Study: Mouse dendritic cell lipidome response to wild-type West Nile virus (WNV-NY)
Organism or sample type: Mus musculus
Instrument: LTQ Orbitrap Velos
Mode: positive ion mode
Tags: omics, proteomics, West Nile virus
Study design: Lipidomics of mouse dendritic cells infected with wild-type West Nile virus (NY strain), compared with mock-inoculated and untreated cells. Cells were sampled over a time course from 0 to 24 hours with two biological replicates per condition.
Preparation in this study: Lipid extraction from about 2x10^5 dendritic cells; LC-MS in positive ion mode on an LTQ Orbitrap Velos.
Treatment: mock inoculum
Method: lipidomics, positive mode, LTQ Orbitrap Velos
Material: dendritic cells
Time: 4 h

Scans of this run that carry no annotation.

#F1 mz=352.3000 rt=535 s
strong (>30%): 282.148 294.327 316.291 334.267 335.254
medium (5-30%): 131.011 148.142 166.102 176.013 194.038 233.174 253.147 261.278 271.034 280.314 283.307 289.082 292.913 296.226 299.299 307.146 308.152 309.186 317.297 320.162 321.217 323.737 338.173
weak (<5%): 99.094 165.076 178.181 229.084 236.182 252.287 306.245 325.263

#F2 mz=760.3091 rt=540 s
strong (>30%): 314.308 760.307
medium (5-30%): 184.075
weak (<5%): 104.071 182.192 183.195 244.230 268.303 299.069 508.023

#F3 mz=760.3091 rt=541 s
strong (>30%): 314.267 508.109
medium (5-30%): 183.199 184.014 268.304 281.064 504.210 505.198 509.026 564.305 578.252 579.328 648.389 662.313 725.011 742.102 743.200
weak (<5%): 184.899 550.182 663.362 697.645 700.324 715.555

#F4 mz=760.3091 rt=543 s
strong (>30%): 760.316
medium (5-30%): 184.058 314.298 508.099 579.343
weak (<5%): 268.182 281.017 282.028 315.222 429.138 431.117 505.035 509.031 520.013 547.464 564.033 578.320 606.128 620.245 621.355 632.185 659.589 674.815 676.207 690.455 694.764 697.574 700.399 702.477 704.434 711.530 716.710 728.451 742.430 743.182 753.658

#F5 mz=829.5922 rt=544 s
strong (>30%): 219.231 812.406
medium (5-30%): 366.004 381.277 383.323 397.192 512.088 599.534 611.681 612.398 628.272 645.517 652.715 665.043 667.615 694.466 704.311 713.045 714.270 723.557 727.951 744.393 754.437 765.487 771.035 772.453 784.306 786.094 800.197 802.249 803.213 811.297
weak (<5%): 281.176 560.077 695.548 745.064

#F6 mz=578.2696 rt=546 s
strong (>30%): 560.250 578.271
medium (5-30%): 128.001 369.137 520.213 522.287
weak (<5%): 192.053 451.236 561.277

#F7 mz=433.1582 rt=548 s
strong (>30%): 279.033 320.955 377.089 433.155
medium (5-30%): 215.169 222.959 244.906 335.215 388.163
weak (<5%): 147.068 158.982 187.107 192.989 205.016 221.144 225.140 226.894 271.262 323.018 378.191 387.245 415.233 416.265

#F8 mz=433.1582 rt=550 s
strong (>30%): 279.035 320.983 377.065
medium (5-30%): 215.068 222.984 244.902 335.123 388.198
weak (<5%): 147.085 159.025 187.021 193.092 226.916 271.173 322.851 387.167 415.129 416.195

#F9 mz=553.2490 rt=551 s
strong (>30%): 495.176
medium (5-30%): 521.223 535.237
weak (<5%): 276.258 293.829 295.322 300.339 324.179 341.822 343.192 351.230 356.950 377.217 392.205 395.259 407.340 410.215 427.461 428.755 452.415 455.460 465.343 471.221 482.146 492.132 493.104 496.362 497.145 508.814 511.137 518.539 523.346 526.956 543.918 544.816

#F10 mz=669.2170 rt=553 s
strong (>30%): 462.951 496.313 613.466 623.726 625.135 631.197 633.372 641.231 651.523 652.460 653.292 660.622
medium (5-30%): 166.086 291.153 325.136 340.201 363.839 417.247 445.212 471.271 479.355 493.675 495.292 507.476 568.539 582.360 585.053 588.685 609.153 610.258 611.550 624.359 634.237 637.585 649.964 655.095

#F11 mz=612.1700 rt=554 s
strong (>30%): 423.004 556.102 612.166
medium (5-30%): 147.118 424.007 555.100
weak (<5%): 133.102 148.121 163.017 164.020 189.165 190.169 239.048 240.053 260.995 295.112 296.115 313.025 352.177 392.994 393.996 499.036 500.040 525.087 526.090

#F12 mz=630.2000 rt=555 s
strong (>30%): 557.105 613.168
medium (5-30%): 423.004 424.007 425.009 556.103
weak (<5%): 147.118 500.040 501.042 527.095 555.101 612.159

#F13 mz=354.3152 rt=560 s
strong (>30%): 103.017 175.149 309.182 323.179 336.189 337.232
medium (5-30%): 115.134 249.089 253.144 267.018 281.090 291.159 308.273 313.186 316.183 322.172 325.075
weak (<5%): 167.076 177.177 200.152 204.208 231.163 238.111 256.247 257.245 269.309 279.157 282.308 298.069 312.232 318.215 319.356 323.944 327.221 333.033 337.842

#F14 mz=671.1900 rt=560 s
strong (>30%): 555.099 611.162
medium (5-30%): 423.004 612.167
weak (<5%): 147.118 499.037 556.101 633.144

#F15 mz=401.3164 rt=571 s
strong (>30%): 314.226 325.235 356.420 365.260 383.098 383.854
medium (5-30%): 159.184 181.168 197.144 201.235 229.201 243.025 250.301 255.116 271.076 278.276 283.186 287.194 292.156 300.210 301.272 310.098 315.111 317.020 324.242 327.325 329.118 337.379 338.378 339.274 341.033 343.204 366.279 369.297 373.377 386.790

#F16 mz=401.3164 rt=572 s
strong (>30%): 301.214 314.388 325.185 341.246 355.179 369.206 383.277
medium (5-30%): 201.174 211.172 213.208 215.148 237.017 242.194 252.296 255.267 269.045 295.264 299.284 300.313 313.310 316.866 320.271 324.226 327.183 337.133 339.365 344.187 347.355 354.193 356.234 358.113 359.284 365.394 366.331 370.371 384.184

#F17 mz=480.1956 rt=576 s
strong (>30%): 395.105 433.158 451.168
medium (5-30%): 165.032 331.133 377.095 387.196 407.103 480.194
weak (<5%): 108.864 117.923 319.146 321.026 339.040 369.181 375.973 393.698 419.505 424.131 434.163 463.168

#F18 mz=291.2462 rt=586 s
strong (>30%): 235.079 259.176 273.187 274.270
medium (5-30%): 161.145 175.045 193.140 197.134 203.163 207.228 217.231 221.167 231.157 245.194 249.103 255.139 256.266 263.294
weak (<5%): 85.095 129.092 140.159 145.150 147.110 149.139 151.084 177.137 179.009 185.168 189.162 191.207 199.183 205.170 233.105 241.179 261.167 271.185

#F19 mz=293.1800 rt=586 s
strong (>30%): 123.025 237.114 265.182 275.222 293.176
medium (5-30%): 167.108 181.050 197.062 209.119 250.995 261.152 276.227
weak (<5%): 233.155 275.163

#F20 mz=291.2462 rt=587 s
strong (>30%): 235.070 259.140 273.177
medium (5-30%): 151.083 161.143 175.074 179.123 193.126 203.120 207.216 217.228 231.290 263.222 274.225
weak (<5%): 135.072 147.081 155.097 157.176 167.176 173.175 177.092 185.129 189.046 191.107 195.202 199.131 215.192 221.144 232.001 233.085 241.219 245.177 247.124 249.278 253.005 262.101

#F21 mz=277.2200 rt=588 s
strong (>30%): 165.088 193.050 231.211 259.160
medium (5-30%): 119.060 133.089 137.141 149.104 161.145 175.092 179.113 203.104 207.172 221.099 233.065 241.264 249.201 260.180
weak (<5%): 123.112 131.078 135.117 147.152 151.194 159.199 163.106 165.859 171.219 176.152 195.184 199.166 217.258 219.130 232.160 235.182 242.271 245.227

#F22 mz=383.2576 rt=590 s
strong (>30%): 278.298 327.105 351.275 365.243
medium (5-30%): 197.140 243.278 253.176 257.202 281.285 293.173 295.227 302.279 305.322 309.233 311.188 323.145 326.215 327.999 337.359 340.260 341.220 342.373 347.330 352.238 355.205 366.257 374.739 378.262 383.256
weak (<5%): 157.075 241.180 265.265 283.119 334.109 335.247 346.304

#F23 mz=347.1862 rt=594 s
strong (>30%): 291.140
medium (5-30%): 108.135 149.176 226.888 249.165 271.260 283.248 301.273 315.130 329.149 330.263
weak (<5%): 174.110 176.197 179.020 189.125 211.177 215.261 219.163 221.258 228.266 241.105 247.067 255.186 259.199 275.210 276.312 279.319 290.328 293.193 302.210 303.064 305.208 319.305 326.195 333.410 338.857

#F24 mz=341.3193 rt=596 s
strong (>30%): 95.086 139.076 187.151 205.160 223.171 233.156 251.166 278.246 287.223 323.166 341.317
medium (5-30%): 121.106 302.081

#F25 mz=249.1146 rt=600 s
strong (>30%): 193.082 217.013 231.096
medium (5-30%): 81.089 137.018 165.111 176.228 179.048 182.218 189.118 203.184 213.231 221.107 232.193
weak (<5%): 109.082 124.038 147.006 148.106 150.991 153.129 154.991 159.173 161.106 163.088 167.112 169.140 188.113 191.142 194.094 204.850 206.133 207.040 210.974 216.069 229.184 247.260

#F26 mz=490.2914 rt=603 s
strong (>30%): 195.001 427.323 445.233 472.293 473.307
medium (5-30%): 231.190 233.247 304.138 369.197 375.175 376.185 401.983 413.303 434.320 435.177 444.257 446.196 447.011 455.375 458.756 463.345 474.358 481.373 482.549
weak (<5%): 161.112 164.141 237.207 263.059 318.916 378.442 388.799 400.067 419.248 420.356 450.793 454.488

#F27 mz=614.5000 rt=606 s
strong (>30%): 558.226 596.491 597.318
medium (5-30%): 291.224 337.207 348.309 355.137 356.915 358.222 391.201 405.375 408.321 417.355 463.123 465.561 480.873 483.333 517.192 520.030 541.037 542.401 551.509 554.106 556.378 557.287 559.205 561.468 565.304 569.557 570.226 579.332 580.416 582.432 598.132 606.179 608.417

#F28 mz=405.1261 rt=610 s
strong (>30%): 349.012
medium (5-30%): 350.082 387.155
weak (<5%): 163.041 175.006 193.120 226.910 235.182 254.973 295.255 341.144 345.245 373.114 377.235 388.006

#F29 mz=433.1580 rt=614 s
strong (>30%): 279.063 320.992 377.107
medium (5-30%): 215.098 222.999 244.983 335.175 388.309
weak (<5%): 147.129 159.035 163.015 187.083 189.116 193.021 225.071 226.982 271.248 318.906 321.996 322.919 378.067 387.183 415.300 416.385

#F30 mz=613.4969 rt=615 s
strong (>30%): 357.112 556.230 557.258
medium (5-30%): 355.150 356.159 358.162 359.234 486.406 550.322 558.065 569.229 595.298 596.202 597.319
weak (<5%): 222.887 318.008 373.128 374.191 399.173 433.181 449.410 496.097 501.229 508.671 525.973 526.927 528.208 543.034 553.586 559.861 577.617 578.392 581.579 583.044 587.018 605.344

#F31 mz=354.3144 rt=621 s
strong (>30%): 103.024 175.023 266.994 309.229 337.212
medium (5-30%): 282.229 291.277 318.293 336.267 339.087 345.779
weak (<5%): 161.063 192.059 194.925 221.127 265.863 269.065 277.335 280.279 281.084 294.202 294.954 297.259 298.328 305.092 310.005 312.186 325.355 326.099 334.947 338.347

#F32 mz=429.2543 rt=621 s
strong (>30%): 98.985 208.955 219.140 359.031
medium (5-30%): 149.046 167.057 341.021
weak (<5%): 121.036 190.780 193.123 219.119 225.046 262.932 318.926 322.320 330.319 346.298 411.262

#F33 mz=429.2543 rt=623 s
strong (>30%): 219.071 318.917 341.010
medium (5-30%): 208.982 319.980 342.168 383.294 411.265 412.265
weak (<5%): 99.007 175.156 187.129 219.947 267.156 323.364 343.053 345.064 349.283 359.051 369.035 382.434 384.186 385.076 387.302 393.174 397.234 401.330 421.751

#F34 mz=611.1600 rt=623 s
strong (>30%): 423.004 555.099 611.162
medium (5-30%): 147.117 355.073 356.073 499.036 499.243
weak (<5%): 146.119 149.046 161.134 163.017 189.166 221.086 239.048 239.097 260.995 282.057 285.013 286.012 295.112 299.065 300.065 313.026 351.172 392.991 416.041 418.992 443.182 525.088 555.288

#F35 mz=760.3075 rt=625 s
strong (>30%): 314.308 760.307
medium (5-30%): 184.075
weak (<5%): 104.071 299.063 508.025

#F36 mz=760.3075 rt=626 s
strong (>30%): 184.062 314.280 508.112
medium (5-30%): 281.125 283.099 315.386 431.162 505.241 520.094 551.411 648.298 690.343 715.775 719.191 742.129 743.290
weak (<5%): 504.329 550.307 632.274 662.496

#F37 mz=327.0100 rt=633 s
strong (>30%): 98.985 174.993
medium (5-30%): 105.034 251.002
weak (<5%): 271.229

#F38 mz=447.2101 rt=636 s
strong (>30%): 353.149 391.104
weak (<5%): 297.111 335.017 353.827 391.725 430.932

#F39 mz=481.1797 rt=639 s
strong (>30%): 425.105 451.145
medium (5-30%): 395.114
weak (<5%): 369.179 387.220 425.776 433.221 452.131

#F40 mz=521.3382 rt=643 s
strong (>30%): 465.113
medium (5-30%): 303.180 448.231 466.136 503.506
weak (<5%): 304.154 333.073 369.145 409.161 447.260 449.471 480.125 489.209 504.495
